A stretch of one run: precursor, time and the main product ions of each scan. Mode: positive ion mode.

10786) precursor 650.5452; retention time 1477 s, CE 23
83.876 553
144.055 604
202.089 999
266.992 549
284.937 575
378.131 512

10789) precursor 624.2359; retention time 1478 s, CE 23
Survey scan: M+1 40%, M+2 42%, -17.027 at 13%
68.990 653
106.851 624
146.921 535
164.100 602
164.108 540
202.089 999
227.023 587
230.240 672
322.662 639
506.976 584
542.561 606
573.947 677

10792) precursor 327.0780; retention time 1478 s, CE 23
50.013 261
70.979 249
71.102 245
112.980 275
191.197 220
264.157 251
327.078 999

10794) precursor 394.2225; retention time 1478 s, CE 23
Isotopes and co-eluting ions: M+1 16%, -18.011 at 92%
58.270 855
69.598 999
91.354 961
101.277 925
103.275 973
140.459 943
179.219 919
267.454 912
368.986 839

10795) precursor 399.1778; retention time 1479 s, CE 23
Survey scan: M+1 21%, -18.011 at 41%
150.157 20
228.960 31
231.079 23
302.224 25
363.098 26
387.718 29
394.434 21
399.178 999

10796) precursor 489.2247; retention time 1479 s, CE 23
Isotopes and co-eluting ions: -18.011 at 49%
91.890 44
98.954 44
115.021 46
119.891 47
202.089 71
204.241 49
418.995 63
438.938 45
459.012 46
474.253 47
489.225 999

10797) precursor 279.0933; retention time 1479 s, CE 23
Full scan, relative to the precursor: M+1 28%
84.969 43
119.912 48
202.089 72
228.957 44
228.970 81
279.093 999

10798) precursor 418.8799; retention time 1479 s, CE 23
136.103 685
219.033 761
350.893 999
388.414 771
388.711 721

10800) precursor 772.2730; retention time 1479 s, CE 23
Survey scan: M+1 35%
80.948 963
107.967 999
116.080 676
211.937 747
229.135 724
301.736 709

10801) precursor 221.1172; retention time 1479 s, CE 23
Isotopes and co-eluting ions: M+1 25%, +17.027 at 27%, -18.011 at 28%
90.977 236
107.005 47
175.888 51
202.089 93
221.117 999

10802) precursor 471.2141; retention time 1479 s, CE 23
56.975 125
122.087 128
202.089 263
434.408 142
471.215 999

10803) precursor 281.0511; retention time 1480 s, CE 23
58.040 274
143.835 321
164.948 368
218.148 274
281.051 999

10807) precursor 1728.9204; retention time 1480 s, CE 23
164.335 728
202.089 999
250.417 762
380.062 724
429.312 762
493.855 768
592.727 858
858.711 735
922.731 834
922.863 937
925.072 968
1069.563 819
1127.138 902
1131.813 775

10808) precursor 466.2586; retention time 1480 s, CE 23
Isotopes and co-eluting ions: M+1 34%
54.790 867
153.984 937
217.274 845
266.346 918
446.244 999

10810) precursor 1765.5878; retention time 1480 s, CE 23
164.923 667
165.605 675
165.780 689
169.292 773
190.920 706
218.667 640
257.520 770
281.603 999
354.935 674
447.457 665
646.183 791
764.006 694
1037.433 683
1734.558 819

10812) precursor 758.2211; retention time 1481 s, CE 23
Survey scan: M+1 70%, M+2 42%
80.948 88
202.089 93
221.085 238
228.966 84
239.095 256
281.051 436
295.104 126
299.061 999
341.018 159
355.070 418
359.028 332
415.036 547
429.089 740
503.107 585

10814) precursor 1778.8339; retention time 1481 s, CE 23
177.691 158
201.959 188
202.089 282
228.966 999
302.422 157
343.207 180
379.680 152
539.689 171
1075.905 213
1473.629 186

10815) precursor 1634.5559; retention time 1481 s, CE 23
184.849 137
212.122 161
227.514 150
228.966 999
237.102 152
247.213 155
326.678 174
502.773 144
858.278 188
897.563 180

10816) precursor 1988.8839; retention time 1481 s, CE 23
169.844 675
173.168 634
174.501 543
202.089 999
228.965 669
261.193 650
379.914 756
435.289 789
442.210 623
729.502 677
834.264 664

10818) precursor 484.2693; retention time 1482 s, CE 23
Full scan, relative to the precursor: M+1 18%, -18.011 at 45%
69.011 279
142.074 281
154.843 334
202.089 463
211.071 299
223.172 297
299.167 358
484.275 999

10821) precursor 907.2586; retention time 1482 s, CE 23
106.005 607
107.967 999
165.200 670
173.824 568
455.888 598
742.008 648
786.383 608
790.115 569

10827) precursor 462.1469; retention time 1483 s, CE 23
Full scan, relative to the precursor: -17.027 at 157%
167.174 434
180.986 534
202.089 999
259.212 442
303.865 460
389.472 467
390.069 463

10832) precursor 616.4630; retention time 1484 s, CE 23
147.156 158
173.149 163
202.089 277
217.960 155
227.051 156
228.970 999
235.011 170
374.417 171

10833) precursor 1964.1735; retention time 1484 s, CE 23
228.958 999
228.974 911
300.142 313
358.019 343
403.348 373
697.144 434
704.505 384
732.141 372
849.079 329
905.483 383
969.133 369
1376.109 455
1784.156 392

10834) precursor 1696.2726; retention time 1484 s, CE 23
150.700 937
185.820 845
198.447 764
271.399 800
328.573 804
334.604 835
383.402 879
438.033 851
455.954 818
732.363 862
1242.112 852
1583.621 999

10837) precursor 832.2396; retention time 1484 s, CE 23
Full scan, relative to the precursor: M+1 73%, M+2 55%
107.967 165
239.095 164
281.052 170
299.061 345
307.010 122
355.070 999
429.089 256
430.061 119
430.972 113
489.059 121
503.111 155
616.547 131
707.277 136

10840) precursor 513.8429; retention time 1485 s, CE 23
86.035 490
139.029 491
202.089 999
205.986 434
382.347 483

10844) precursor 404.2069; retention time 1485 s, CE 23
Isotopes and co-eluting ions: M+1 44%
51.957 751
52.855 778
55.106 759
67.820 808
76.527 834
78.002 708
93.805 742
125.416 854
137.596 999
231.774 740
301.584 840

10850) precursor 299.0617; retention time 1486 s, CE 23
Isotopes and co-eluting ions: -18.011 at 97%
70.065 523
202.089 953
225.126 735
228.968 999
299.063 629

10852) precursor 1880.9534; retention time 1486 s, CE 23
154.828 779
157.633 768
199.889 931
201.794 792
313.561 876
428.270 917
459.896 859
585.415 840
648.256 840
684.172 850
782.649 844
907.199 931
1314.126 834
1426.345 999

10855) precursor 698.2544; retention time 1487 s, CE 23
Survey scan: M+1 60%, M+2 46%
92.996 743
133.003 747
170.069 834
175.171 706
234.737 708
310.982 999
339.787 815
456.264 779
520.010 735
542.818 807

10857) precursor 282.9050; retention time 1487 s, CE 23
83.948 498
109.139 511
202.066 883
202.089 999
228.968 446

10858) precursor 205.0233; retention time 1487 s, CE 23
87.987 86
169.116 77
202.089 172
202.874 85
205.023 999

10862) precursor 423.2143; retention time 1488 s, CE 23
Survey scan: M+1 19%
52.014 52
88.978 60
88.996 57
138.096 56
202.089 115
228.962 89
314.285 61
362.170 58
423.214 999

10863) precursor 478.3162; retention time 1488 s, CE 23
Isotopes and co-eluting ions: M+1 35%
88.978 538
131.972 534
147.143 484
198.963 481
202.089 999
241.042 453
244.242 448
377.956 506
434.897 498
466.844 573

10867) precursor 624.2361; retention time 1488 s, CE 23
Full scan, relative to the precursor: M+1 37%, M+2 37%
113.053 200
202.078 999
426.364 184
535.808 223
556.368 180

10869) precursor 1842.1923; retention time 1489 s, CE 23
163.156 190
175.982 183
202.078 999
210.849 193
217.074 171
228.962 840
547.827 180
685.830 189
729.075 192
883.165 197
1002.246 198
1482.255 184
1555.177 213
1720.886 196

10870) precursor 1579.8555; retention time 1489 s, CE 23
150.247 165
161.356 152
166.196 179
202.067 151
202.078 999
203.082 305
293.822 164
296.955 178
313.885 157
372.637 189
723.738 189

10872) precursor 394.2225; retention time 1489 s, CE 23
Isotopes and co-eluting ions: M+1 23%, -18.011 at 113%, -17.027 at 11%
120.937 180
134.916 166
165.153 177
167.964 183
181.077 167
202.078 999
203.083 202
228.872 168
228.968 257
322.348 183

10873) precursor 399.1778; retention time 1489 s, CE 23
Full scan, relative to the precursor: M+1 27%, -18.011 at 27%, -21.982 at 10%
73.986 22
103.852 27
202.078 125
228.964 34
234.079 24
275.106 24
399.178 999

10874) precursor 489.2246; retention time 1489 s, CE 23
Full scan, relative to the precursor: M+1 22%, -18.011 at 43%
52.046 56
57.021 61
59.018 64
133.058 71
202.079 277
400.802 66
489.225 999

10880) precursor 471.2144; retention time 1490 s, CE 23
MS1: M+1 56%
88.978 193
128.039 131
145.833 132
202.077 745
376.182 147
401.305 143
417.037 152
471.215 999

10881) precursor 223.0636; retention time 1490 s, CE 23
50.056 172
114.129 162
114.921 178
187.133 158
202.078 999
223.064 854

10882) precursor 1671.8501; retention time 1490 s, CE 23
174.404 275
182.185 231
191.493 251
202.078 999
234.430 236
335.344 242
571.866 205
1586.031 280

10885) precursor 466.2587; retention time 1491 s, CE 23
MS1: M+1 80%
77.027 683
117.108 595
119.134 637
228.961 999
343.929 665

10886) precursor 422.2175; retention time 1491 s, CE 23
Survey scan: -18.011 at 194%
79.945 649
88.978 892
100.130 625
228.964 999
272.751 731

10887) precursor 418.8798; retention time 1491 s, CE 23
161.797 511
202.089 999
218.135 523
412.314 539

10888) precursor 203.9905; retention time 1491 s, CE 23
51.914 189
70.971 186
117.151 190
144.056 204
203.990 999

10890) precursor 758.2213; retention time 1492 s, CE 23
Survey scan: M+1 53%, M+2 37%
149.045 112
167.056 123
202.089 104
221.085 176
225.042 82
239.094 105
281.051 229
299.062 999
341.017 158
355.069 400
359.030 346
415.037 387
429.088 547
503.108 491

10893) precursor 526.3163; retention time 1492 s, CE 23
57.888 899
228.964 999
281.769 713
417.358 735
518.731 679

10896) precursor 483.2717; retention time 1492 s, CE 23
55.933 809
100.981 752
121.860 909
402.246 776
420.718 999

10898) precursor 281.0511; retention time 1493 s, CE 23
107.124 408
128.150 351
140.055 339
169.923 377
281.052 999

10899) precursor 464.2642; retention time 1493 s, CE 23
157.955 782
228.968 999
242.184 689
373.810 651

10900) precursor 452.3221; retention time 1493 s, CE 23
85.094 935
133.013 835
140.968 900
146.077 859
157.813 999
169.818 903
299.774 872
332.211 851

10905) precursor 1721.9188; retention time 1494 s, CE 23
228.964 999
230.543 165
248.419 188
288.792 159
1081.445 187
1317.852 190
1380.512 190
1389.390 181
1445.115 209
1516.876 203

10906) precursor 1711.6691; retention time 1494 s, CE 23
244.546 973
303.071 763
314.206 831
355.841 885
428.314 764
435.020 936
550.098 802
661.557 806
864.972 999
934.478 832

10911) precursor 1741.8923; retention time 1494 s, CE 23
159.554 215
164.722 252
171.848 210
184.944 219
187.715 210
228.960 999
228.975 381
253.933 210
276.609 261
714.578 234
724.221 262
1194.486 253

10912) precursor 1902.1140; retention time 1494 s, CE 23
165.228 709
202.089 999
207.932 654
221.706 554
252.558 544
371.741 610
516.319 591
520.959 602
629.945 580

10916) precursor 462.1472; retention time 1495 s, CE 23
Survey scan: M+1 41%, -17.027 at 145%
61.078 696
64.921 726
66.969 639
93.925 564
99.068 589
133.871 607
202.089 999
326.988 601
418.369 633

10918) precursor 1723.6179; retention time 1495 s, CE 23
247.055 893
741.936 909
854.335 820
930.491 999

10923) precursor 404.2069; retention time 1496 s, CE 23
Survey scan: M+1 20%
213.027 642
228.963 999
251.279 629
353.915 588

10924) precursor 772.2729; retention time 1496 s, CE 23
107.967 999
125.995 768
133.908 689
139.115 712
404.239 826
505.033 919
761.736 861

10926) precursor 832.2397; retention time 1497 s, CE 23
205.164 94
221.084 151
228.971 100
239.095 168
254.181 82
281.051 218
299.062 237
355.070 999
359.029 95
412.181 82
415.036 189
429.092 111
430.134 89
565.308 90

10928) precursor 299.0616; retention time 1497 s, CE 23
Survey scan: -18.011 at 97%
225.127 451
228.966 999
299.062 939

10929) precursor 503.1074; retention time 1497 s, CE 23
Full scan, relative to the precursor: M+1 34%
107.868 372
167.056 484
172.854 369
202.066 865
261.324 382
268.278 407
281.051 735
299.062 999
415.038 690
500.488 416

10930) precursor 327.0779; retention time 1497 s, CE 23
60.085 214
93.009 212
168.090 204
327.078 999

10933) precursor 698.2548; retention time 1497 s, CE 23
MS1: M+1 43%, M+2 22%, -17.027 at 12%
88.978 953
136.193 854
156.265 917
199.254 896
297.973 999

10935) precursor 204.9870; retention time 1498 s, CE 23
88.111 105
88.978 137
97.955 91
191.200 91
204.987 999

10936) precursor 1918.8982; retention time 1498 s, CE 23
150.774 660
203.071 743
209.503 999
220.558 657
291.789 785
343.302 692
344.797 750
360.156 708
448.745 758
626.822 844
692.663 642
1678.505 855

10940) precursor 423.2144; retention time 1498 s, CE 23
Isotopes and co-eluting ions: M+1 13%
111.333 48
159.239 55
168.555 50
187.462 57
203.297 53
228.971 64
423.214 999

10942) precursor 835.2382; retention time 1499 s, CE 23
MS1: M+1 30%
107.967 810
117.158 767
118.867 629
158.821 605
299.062 929
351.201 618
355.071 999
356.069 851
383.066 690
469.340 663
491.910 733
492.407 607

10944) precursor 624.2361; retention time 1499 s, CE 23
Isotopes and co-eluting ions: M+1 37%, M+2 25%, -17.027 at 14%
123.301 793
161.292 706
162.349 952
206.364 770
214.104 845
228.970 999
480.739 848

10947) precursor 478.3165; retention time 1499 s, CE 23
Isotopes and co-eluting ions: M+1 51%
87.115 918
93.917 978
191.111 942
282.914 999
325.911 899
387.981 955

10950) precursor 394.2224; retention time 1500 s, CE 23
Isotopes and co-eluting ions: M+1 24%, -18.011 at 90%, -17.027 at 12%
89.045 586
132.094 665
179.036 740
202.089 999
228.961 742
327.823 686

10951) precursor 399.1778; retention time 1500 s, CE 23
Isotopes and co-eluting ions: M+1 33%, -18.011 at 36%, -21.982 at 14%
59.958 19
63.988 22
76.972 20
171.081 24
177.116 20
186.781 22
228.963 24
267.881 24
399.178 999

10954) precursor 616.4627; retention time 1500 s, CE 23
88.978 798
92.097 746
355.313 971
381.015 999
581.150 732

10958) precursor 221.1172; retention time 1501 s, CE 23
53.400 47
60.434 41
81.811 43
82.107 51
85.381 41
90.977 239
103.832 56
107.686 42
221.117 999

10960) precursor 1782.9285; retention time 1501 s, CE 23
168.408 965
188.785 676
263.566 796
297.502 785
302.025 779
309.635 747
313.797 757
313.821 855
467.390 945
1452.398 999

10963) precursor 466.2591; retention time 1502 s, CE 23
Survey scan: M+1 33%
88.112 478
122.013 628
202.089 999
228.970 682
268.875 579
277.059 525
316.069 561
358.297 579
450.016 561

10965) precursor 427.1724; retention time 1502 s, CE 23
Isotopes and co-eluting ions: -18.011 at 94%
154.987 164
202.089 360
228.960 742
228.976 413
249.917 192
260.145 171
427.173 999

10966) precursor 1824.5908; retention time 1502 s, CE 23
175.278 443
202.089 999
350.576 493
391.065 458
443.949 531
654.182 521
992.777 633
1485.578 513

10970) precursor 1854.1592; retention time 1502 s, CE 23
202.089 999
237.379 604
251.738 561
268.809 649
322.814 559
394.058 579
457.866 623
493.350 511
529.397 604
560.431 565

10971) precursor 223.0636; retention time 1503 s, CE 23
54.011 185
202.066 439
223.063 999

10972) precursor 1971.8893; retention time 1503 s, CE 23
150.688 739
211.546 787
336.938 895
612.569 861
705.502 705
714.489 804
976.617 807
1002.127 731
1015.057 899
1026.014 999
1339.999 766
1418.883 804

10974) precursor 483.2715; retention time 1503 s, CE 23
89.968 847
91.069 872
193.963 976
401.339 924
401.695 855
451.261 999

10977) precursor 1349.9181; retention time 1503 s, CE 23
148.989 235
224.105 202
228.956 511
228.972 999
284.719 247
475.665 203
509.109 228
542.416 228
564.733 259
716.310 241
1013.620 282
1299.308 245

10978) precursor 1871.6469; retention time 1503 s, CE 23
168.760 174
179.434 191
202.078 999
216.117 164
322.083 189
389.707 178
581.332 209
675.576 172

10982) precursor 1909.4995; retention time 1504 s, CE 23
155.725 195
160.828 194
170.216 179
202.077 999
228.960 206
247.766 222
267.972 176
300.083 205
681.018 194
939.681 207
1297.386 221
1844.280 203

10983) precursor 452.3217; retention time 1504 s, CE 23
88.978 221
104.947 195
202.078 999
228.971 833
275.142 190
402.964 205

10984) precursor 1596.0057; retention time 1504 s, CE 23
180.041 215
202.078 999
247.885 250
250.210 205
630.543 192
821.609 246
878.987 203
1405.514 219

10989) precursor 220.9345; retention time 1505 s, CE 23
76.082 147
85.004 143
90.977 675
124.872 136
199.787 155
201.181 142
202.078 999

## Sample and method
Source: Homo sapiens
Instrument: Thermo Orbitrap Exploris 240
Treatment: mock infection
Time: 72 hours post infection
Strain: HFF-hTERT fibroblasts
Material: cultured fibroblast cells
This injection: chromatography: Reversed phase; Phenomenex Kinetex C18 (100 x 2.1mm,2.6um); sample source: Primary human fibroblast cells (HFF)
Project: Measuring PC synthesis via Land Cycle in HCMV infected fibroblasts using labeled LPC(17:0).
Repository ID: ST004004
